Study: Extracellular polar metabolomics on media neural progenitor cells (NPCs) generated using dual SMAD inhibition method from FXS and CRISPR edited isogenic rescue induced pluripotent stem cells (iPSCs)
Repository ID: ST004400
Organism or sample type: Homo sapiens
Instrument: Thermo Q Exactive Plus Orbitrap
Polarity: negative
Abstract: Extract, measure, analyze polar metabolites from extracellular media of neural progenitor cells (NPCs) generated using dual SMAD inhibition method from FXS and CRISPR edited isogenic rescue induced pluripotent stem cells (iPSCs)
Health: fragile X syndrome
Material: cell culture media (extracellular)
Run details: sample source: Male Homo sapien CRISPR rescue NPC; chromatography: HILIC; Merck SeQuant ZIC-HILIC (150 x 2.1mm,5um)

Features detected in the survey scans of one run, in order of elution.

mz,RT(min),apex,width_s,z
441.961,9.06,5.9e4,33,-
190.017,9.08,5.3e5,32,-
274.105,9.08,3.6e5,12,1
363.984,9.08,1.0e5,23,-
287.912,9.08,9.3e4,65,-
180.957,9.08,6.6e4,16,-
152.001,9.10,5.3e5,165,-
93.033,9.10,5.2e5,6,-
90.970,9.10,4.3e5,70,-
210.931,9.10,3.6e5,138,-
296.038,9.10,1.7e5,21,-
94.971,9.10,9.8e4,6,-
209.934,9.10,9.7e4,71,-
172.964,9.10,8.9e4,6,-
130.035,9.10,7.4e4,40,-
140.964,9.10,6.5e4,23,-
221.067,9.10,6.3e4,29,-
72.008,9.10,6.3e4,13,-
94.976,9.13,1.6e5,12,-
143.070,9.13,9.0e4,17,-
167.034,9.13,6.8e4,12,-
79.956,9.13,5.7e4,13,-
94.992,9.15,3.3e5,7,-
253.032,9.15,7.0e4,17,-
118.003,9.15,6.8e4,7,-
78.973,9.15,6.2e4,10,-
73.028,9.18,3.6e5,55,-
141.066,9.18,7.3e4,16,-
88.011,9.18,7.2e4,36,-
181.061,9.18,6.2e4,9,-
147.029,9.20,4.9e5,22,-
164.046,9.20,1.1e5,9,-
150.030,9.20,9.2e4,6,-
168.066,9.20,7.7e4,13,-
203.093,9.20,5.9e4,7,-
93.044,9.20,5.8e4,9,-
176.027,9.22,1.3e5,25,-
175.953,9.22,6.7e4,14,-
76.990,9.25,6.6e4,27,-
158.126,9.25,5.8e4,17,-
